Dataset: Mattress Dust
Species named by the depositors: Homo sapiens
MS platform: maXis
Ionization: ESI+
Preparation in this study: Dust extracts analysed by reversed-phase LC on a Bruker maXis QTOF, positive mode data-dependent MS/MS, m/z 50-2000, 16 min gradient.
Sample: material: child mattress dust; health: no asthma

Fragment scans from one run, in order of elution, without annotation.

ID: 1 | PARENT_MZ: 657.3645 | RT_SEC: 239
657.3668 : 100

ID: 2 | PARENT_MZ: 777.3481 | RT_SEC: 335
777.3504 : 100

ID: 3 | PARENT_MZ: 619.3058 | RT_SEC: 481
499.3591 : 11 / 617.4191 : 3 / 619.3063 : 100

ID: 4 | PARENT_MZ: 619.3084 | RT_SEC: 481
499.3595 : 5 / 539.3513 : 2 / 619.3080 : 100

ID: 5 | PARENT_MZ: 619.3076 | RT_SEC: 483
499.3630 : 9 / 500.3632 : 4 / 617.3714 : 3 / 617.4326 : 3 / 619.3068 : 100

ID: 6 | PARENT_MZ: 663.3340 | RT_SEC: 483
543.3844 : 8 / 544.3855 : 5 / 661.3882 : 3 / 661.4582 : 3 / 663.3350 : 100

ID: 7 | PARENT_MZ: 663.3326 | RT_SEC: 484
543.3866 : 5 / 661.3896 : 4 / 663.3334 : 100

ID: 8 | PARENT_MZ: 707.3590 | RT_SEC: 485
605.4214 : 5 / 607.4288 : 7 / 707.3599 : 100

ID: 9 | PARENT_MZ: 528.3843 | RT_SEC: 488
296.2936 : 5 / 490.3079 : 4 / 490.7989 : 4 / 528.3846 : 100

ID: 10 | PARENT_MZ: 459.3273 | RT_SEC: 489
268.2631 : 39 / 269.2620 : 4 / 459.3274 : 100

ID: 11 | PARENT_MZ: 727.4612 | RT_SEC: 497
133.0849 : 5 / 727.4595 : 100

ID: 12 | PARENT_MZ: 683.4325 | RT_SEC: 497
683.4330 : 100

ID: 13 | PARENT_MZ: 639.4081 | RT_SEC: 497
639.4069 : 100

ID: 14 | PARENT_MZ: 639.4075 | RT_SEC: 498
553.3006 : 3 / 639.4072 : 100

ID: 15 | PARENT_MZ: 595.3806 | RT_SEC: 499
243.1211 : 3 / 595.3813 : 100

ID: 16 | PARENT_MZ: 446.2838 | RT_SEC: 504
133.0913 : 10 / 144.0729 : 10 / 177.1126 : 14 / 371.2290 : 9 / 443.7712 : 10 /
444.2999 : 13 / 446.2814 : 100

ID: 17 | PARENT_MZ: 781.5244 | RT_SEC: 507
781.5275 : 100

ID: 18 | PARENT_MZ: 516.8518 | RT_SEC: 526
133.0855 : 90 / 144.0812 : 100 / 166.0936 : 43 / 177.1129 : 78 / 187.1379 : 38 /
188.1010 : 54 / 333.1904 : 69 / 377.2095 : 45 / 421.2496 : 43

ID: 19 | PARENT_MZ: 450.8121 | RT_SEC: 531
144.0760 : 17 / 177.1138 : 12 / 369.2967 : 100 / 370.2984 : 22 / 371.3000 : 6

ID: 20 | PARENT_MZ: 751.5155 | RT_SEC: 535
751.5156 : 100

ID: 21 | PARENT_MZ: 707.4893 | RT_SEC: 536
707.4896 : 100

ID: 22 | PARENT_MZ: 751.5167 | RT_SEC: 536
751.5145 : 100

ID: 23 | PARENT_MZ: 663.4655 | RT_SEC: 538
662.4167 : 1 / 663.3695 : 1 / 663.4656 : 100

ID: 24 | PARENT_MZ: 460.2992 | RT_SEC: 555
133.0851 : 12 / 177.1148 : 9 / 457.7788 : 10 / 460.2980 : 100

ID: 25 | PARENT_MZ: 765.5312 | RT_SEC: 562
765.5295 : 100

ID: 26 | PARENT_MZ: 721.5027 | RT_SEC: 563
721.5035 : 100

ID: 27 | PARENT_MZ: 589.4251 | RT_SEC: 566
289.2486 : 3 / 589.4251 : 100

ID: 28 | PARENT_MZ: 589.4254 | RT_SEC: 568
133.0901 : 3 / 589.4261 : 100

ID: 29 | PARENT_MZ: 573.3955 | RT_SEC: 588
571.3530 : 3 / 573.3948 : 100

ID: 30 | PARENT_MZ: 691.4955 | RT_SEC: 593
691.4973 : 100

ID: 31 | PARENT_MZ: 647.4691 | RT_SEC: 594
133.0865 : 1 / 647.4691 : 100

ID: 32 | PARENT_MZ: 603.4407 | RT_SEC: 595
601.3849 : 5 / 603.4422 : 100

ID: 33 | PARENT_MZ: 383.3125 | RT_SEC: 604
324.3240 : 4 / 338.3740 : 6 / 368.3832 : 14 / 383.3117 : 100

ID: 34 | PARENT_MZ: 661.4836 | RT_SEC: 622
661.4825 : 100

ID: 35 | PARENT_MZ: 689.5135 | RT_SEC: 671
689.5164 : 100

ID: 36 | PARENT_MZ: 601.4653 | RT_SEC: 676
601.4661 : 100

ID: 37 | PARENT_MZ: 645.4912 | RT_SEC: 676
643.4660 : 6 / 645.4905 : 100

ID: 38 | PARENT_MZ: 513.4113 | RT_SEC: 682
513.4106 : 100
